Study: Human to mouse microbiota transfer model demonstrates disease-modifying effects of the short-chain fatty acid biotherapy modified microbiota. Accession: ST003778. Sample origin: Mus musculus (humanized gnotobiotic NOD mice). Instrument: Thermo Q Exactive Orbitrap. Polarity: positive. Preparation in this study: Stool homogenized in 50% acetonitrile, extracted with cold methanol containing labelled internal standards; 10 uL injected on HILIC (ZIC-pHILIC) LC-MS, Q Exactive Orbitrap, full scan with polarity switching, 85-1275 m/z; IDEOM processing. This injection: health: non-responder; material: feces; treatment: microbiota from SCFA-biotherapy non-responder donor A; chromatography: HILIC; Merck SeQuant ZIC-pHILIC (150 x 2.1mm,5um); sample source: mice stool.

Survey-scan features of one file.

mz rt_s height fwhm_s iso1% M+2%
276.0869 333 1.3e6 73 - -
392.1706 333 1.1e6 27 - -
254.1839 333 1.1e6 64 - -
408.1655 334 1.9e6 60 - -
248.0920 334 3.3e6 56 - -
336.1430 334 2.8e6 72 - -
375.1552 334 1.1e6 53 - -
508.4007 334 1.1e6 16 - -
278.1017 335 2.1e6 56 - -
423.3626 335 2.1e6 47 - -
296.1621 336 1.7e6 20 - -
329.1713 336 1.6e6 49 - -
557.3003 336 1.0e6 18 - -
298.1642 337 1.1e6 37 - -
393.1667 337 1.1e6 24 - -
316.1545 337 1.0e6 5 - -
394.1945 337 1.0e6 10 - -
473.3629 338 2.3e6 49 - -
578.2800 338 1.1e6 13 - -
215.0920 338 1.0e6 53 - -
193.1228 339 3.6e6 61 - -
228.0869 339 1.8e6 9 - -
491.3737 339 1.6e6 74 - -
381.1667 339 1.6e6 52 - -
365.1417 339 1.3e6 49 - -
263.1026 340 2.3e6 63 - -
380.1710 340 1.7e6 62 - -
379.1024 340 1.5e6 76 - -
299.1600 340 1.0e6 14 - -
267.1342 341 3.3e6 80 - -
280.1173 341 3.1e6 78 - -
277.1185 341 1.5e6 68 - -
372.1648 341 1.4e6 45 - -
284.1255 341 1.4e6 58 - -
421.2073 341 1.3e6 58 - -
242.1390 341 1.2e6 93 - -
302.1598 341 1.1e6 87 - -
332.1326 341 1.0e6 12 - -
549.2935 341 1.0e6 6 - -
338.1604 342 1.7e6 43 - -
304.1184 342 1.5e6 79 - -
344.1324 342 1.3e6 28 - -
240.0870 343 2.0e6 45 - -
206.0832 343 1.5e6 36 - -
468.1867 343 1.4e6 35 - -
239.0552 343 1.2e6 25 - -
258.0973 343 1.1e6 58 - -
426.1755 343 1.0e6 11 - -
366.1541 344 2.1e6 73 - -
212.1370 344 1.2e6 50 - -
237.0760 344 1.2e6 66 - -
325.0919 345 3.0e6 61 - -
308.1120 345 2.7e6 72 - -
222.0766 345 2.5e6 74 - -
121.0649 345 1.3e6 70 - -
226.1077 346 3.8e6 89 - -
258.1338 346 3.5e6 70 - -
316.1387 346 2.5e6 62 - -
327.1075 346 2.0e6 80 - -
394.1498 346 2.0e6 62 - -
338.1398 346 1.4e6 15 - -
273.1451 346 1.2e6 91 - -
287.1607 346 1.2e6 45 - -
252.1232 347 2.5e6 57 - -
294.1324 347 2.5e6 70 - -
300.1433 347 2.2e6 59 - -
254.1503 347 2.2e6 46 - -
271.0328 347 1.4e6 13 - -
254.1141 347 1.4e6 73 - -
271.1057 347 1.4e6 12 - -
234.1339 347 1.1e6 78 - -
126.0551 347 1.1e6 121 - -
324.1428 348 4.4e6 55 - -
286.1277 348 2.3e6 41 - -
360.1651 348 1.9e6 46 - -
254.0745 348 1.5e6 70 - -
396.1287 348 1.5e6 63 - -
262.1074 348 1.3e6 78 - -
346.1488 348 1.2e6 73 - -
343.1570 348 1.1e6 9 - -
302.1029 348 1.1e6 67 - -
265.1184 349 3.1e6 50 - -
340.1384 349 2.9e6 85 - -
326.1227 349 2.2e6 88 - -
194.0817 349 2.0e6 87 - -
320.1118 349 2.0e6 45 - -
111.0442 349 1.7e6 69 - -
192.0690 349 1.7e6 45 - -
283.1655 349 1.6e6 36 - -
379.1512 349 1.4e6 32 - -
314.1596 349 1.4e6 73 - -
342.1183 349 1.1e6 55 - -
239.1028 349 1.1e6 58 - -
383.1819 349 1.0e6 12 - -
256.1181 350 3.9e6 68 - -
171.1131 350 2.4e6 83 - -
262.1652 350 2.0e6 53 - -
337.1401 350 1.8e6 35 - -
365.1712 350 1.6e6 32 - -
378.1183 350 1.5e6 81 - -
405.1655 350 1.0e6 25 - -
355.1514 351 1.5e6 48 - -
374.1431 351 1.1e6 43 - -
281.1499 352 3.8e6 66 - -
298.1277 352 2.9e6 80 - -
238.1079 352 2.8e6 71 - -
368.1334 352 2.1e6 66 - -
198.1130 352 1.8e6 66 - -
396.1654 352 1.7e6 68 - -
257.1136 352 1.2e6 23 - -
306.0975 352 1.1e6 83 - -
342.1540 353 4.6e6 85 - -
196.0974 353 3.5e6 84 - -
322.1271 353 3.4e6 78 - -
236.0923 353 3.2e6 107 - -
292.1177 353 3.2e6 61 - -
397.1131 353 3.0e6 69 - -
216.1234 353 2.9e6 58 - -
228.1234 353 2.4e6 115 - -
282.0969 353 2.0e6 30 - -
384.1645 353 1.2e6 83 - -
301.1397 353 1.0e6 40 - -
328.1382 354 2.2e6 65 - -
345.1179 354 2.1e6 46 - -
152.0709 354 1.7e6 65 - -
276.1447 354 1.5e6 39 - -
315.1557 354 1.3e6 42 - -
318.1543 354 1.3e6 45 - -
266.1242 354 1.2e6 66 - -
273.0850 354 4.6e6 51 - -
266.1023 354 3.2e6 92 - -
271.0576 354 1.9e6 39 - -
356.1338 354 1.5e6 48 - -
362.1435 354 1.1e6 45 - -
196.0609 354 1.1e6 51 - -
302.1229 355 1.5e6 53 - -
253.1184 355 1.5e6 78 - -
294.0970 356 4.1e6 66 - -
232.1184 356 1.9e6 69 - -
116.0707 356 1.9e6 46 - -
199.0606 356 1.4e6 54 - -
260.1609 356 1.2e6 52 - -
271.0422 356 1.2e6 5 - -
213.0979 356 1.1e6 61 - -
269.1130 357 2.9e6 39 - -
202.1078 357 2.0e6 111 - -
201.0762 357 2.0e6 67 - -
296.1487 357 1.9e6 45 - -
186.1129 357 1.6e6 17 - -
211.0604 357 1.5e6 13 - -
330.1545 357 1.4e6 81 - -
418.2058 357 1.3e6 42 - -
473.2141 357 1.3e6 44 - -
236.1131 357 1.3e6 77 - -
104.0707 357 1.2e6 67 - -
323.1242 357 1.2e6 33 - -
259.1288 357 1.1e6 18 - -
334.1652 358 1.5e6 40 - -
235.1079 358 1.2e6 48 - -
168.0659 358 1.1e6 64 - -
225.1235 359 5.2e6 53 - -
241.0701 359 3.1e6 112 - -
284.1120 359 2.7e6 81 - -
271.0510 359 2.0e6 46 - -
165.0548 359 1.9e6 89 - -
226.1189 359 1.8e6 62 - -
262.1293 359 1.5e6 83 - -
231.0866 359 1.3e6 16 - -
129.0548 359 1.3e6 49 - -
410.1448 359 1.3e6 55 - -
247.1290 359 1.1e6 46 - -
255.0866 360 5.4e6 82 - -
268.1178 360 4.0e6 100 - -
200.0923 360 3.7e6 69 - -
235.0604 360 2.7e6 85 - -
370.1492 360 2.7e6 55 - -
255.1339 360 2.6e6 73 - -
309.1438 360 2.0e6 67 - -
166.0866 360 2.0e6 66 - -
368.1702 360 1.9e6 26 - -
234.0768 360 1.9e6 65 - -
339.1556 360 1.8e6 73 - -
264.1231 360 1.6e6 65 - -
303.1341 360 1.5e6 108 - -
251.1029 360 1.4e6 51 - -
353.1422 360 1.3e6 49 - -
246.0977 360 1.3e6 51 - -
192.1387 360 1.2e6 83 - -
422.1449 360 1.2e6 44 - -
310.1279 361 5.1e6 83 17 -
417.2026 361 5.0e6 54 - -
174.1128 361 4.0e6 52 - -
283.1417 361 3.3e6 57 - -
282.1327 361 2.9e6 87 - -
312.1428 361 2.6e6 59 - -
274.1290 361 2.5e6 50 - -
184.0973 361 2.2e6 104 - -
304.1392 361 1.9e6 53 - -
264.0866 361 1.5e6 47 - -
276.1080 361 1.3e6 45 - -
